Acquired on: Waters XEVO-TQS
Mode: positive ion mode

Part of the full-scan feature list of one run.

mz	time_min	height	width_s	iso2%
825.009	15.28	4.9e6	28	-
823.857	15.28	4.9e6	32	-
824.817	15.28	4.7e6	35	-
807.984	15.28	4.7e6	32	-
795.118	15.28	4.6e6	38	-
821.425	15.28	4.6e6	25	-
823.793	15.28	4.6e6	38	-
795.055	15.28	4.5e6	35	-
781.549	15.28	4.4e6	28	-
821.553	15.28	4.3e6	32	-
809.328	15.28	4.3e6	54	-
783.085	15.28	4.2e6	38	-
782.765	15.28	4.2e6	28	-
810.096	15.28	4.2e6	32	-
810.608	15.28	4.0e6	38	-
825.841	15.28	3.9e6	32	-
821.489	15.28	3.8e6	28	-
754.346	15.28	3.8e6	44	-
767.084	15.28	3.8e6	22	-
764.203	15.28	3.7e6	19	-
808.112	15.28	3.7e6	38	-
821.169	15.28	3.7e6	32	-
808.496	15.28	3.6e6	32	-
785.390	15.28	3.6e6	38	-
808.368	15.28	3.6e6	32	-
810.736	15.28	3.6e6	32	-
821.105	15.28	3.5e6	32	-
810.864	15.28	3.5e6	35	-
784.686	15.28	3.5e6	35	-
785.198	15.28	3.5e6	32	-
784.429	15.28	3.5e6	44	-
764.524	15.28	3.5e6	25	-
762.987	15.28	3.4e6	16	-
794.863	15.28	3.4e6	32	-
784.621	15.28	3.3e6	54	-
764.459	15.28	3.2e6	19	-
781.037	15.28	3.2e6	38	-
809.840	15.28	3.1e6	51	-
826.354	15.28	3.1e6	25	-
781.805	15.28	3.1e6	41	-
812.528	15.28	3.0e6	35	-
785.262	15.28	3.0e6	35	-
825.970	15.28	3.0e6	28	-
809.776	15.28	3.0e6	41	-
793.582	15.28	3.0e6	28	-
766.828	15.28	2.9e6	16	-
755.306	15.28	2.9e6	32	-
793.710	15.28	2.9e6	19	-
826.162	15.28	2.9e6	38	-
793.198	15.28	2.8e6	28	-
754.154	15.28	2.8e6	54	-
784.942	15.28	2.8e6	25	-
812.272	15.28	2.7e6	38	-
769.260	15.28	2.7e6	41	-
807.152	15.28	2.7e6	25	-
793.070	15.28	2.6e6	22	-
812.464	15.28	2.6e6	41	-
764.651	15.28	2.6e6	16	-
767.788	15.28	2.6e6	22	-
826.289	15.28	2.6e6	35	-
781.101	15.28	2.6e6	35	-
763.115	15.28	2.6e6	16	-
790.254	15.28	2.5e6	22	-
763.179	15.28	2.5e6	25	-
794.735	15.28	2.5e6	38	-
763.243	15.28	2.4e6	22	-
770.220	15.28	2.4e6	38	-
826.481	15.28	2.4e6	35	-
768.748	15.28	2.4e6	35	-
812.080	15.28	2.3e6	32	-
794.159	15.28	2.3e6	32	-
794.030	15.28	2.3e6	28	-
764.587	15.28	2.3e6	16	-
770.412	15.28	2.2e6	44	-
769.324	15.28	2.2e6	44	-
764.075	15.28	2.2e6	16	-
755.435	15.28	2.2e6	25	-
785.646	15.28	2.2e6	47	-
769.772	15.28	2.1e6	41	-
769.708	15.28	2.0e6	28	-
763.563	15.28	2.0e6	22	-
755.114	15.28	2.0e6	32	-
811.952	15.28	1.9e6	51	-
811.824	15.28	1.8e6	25	-
304.732	15.28	1.8e6	22	-
823.537	15.33	5.9e6	47	-
824.881	15.33	5.7e6	38	-
825.137	15.33	5.7e6	32	-
824.753	15.33	5.1e6	32	-
767.468	15.33	4.8e6	32	-
795.503	15.33	4.7e6	35	-
821.809	15.33	4.5e6	22	-
821.361	15.33	4.4e6	35	-
767.596	15.33	4.4e6	16	-
767.148	15.33	4.1e6	22	-
781.485	15.33	4.0e6	25	-
767.660	15.33	4.0e6	25	-
767.340	15.33	3.9e6	25	-
766.316	15.33	3.9e6	28	-
825.777	15.33	3.8e6	38	-
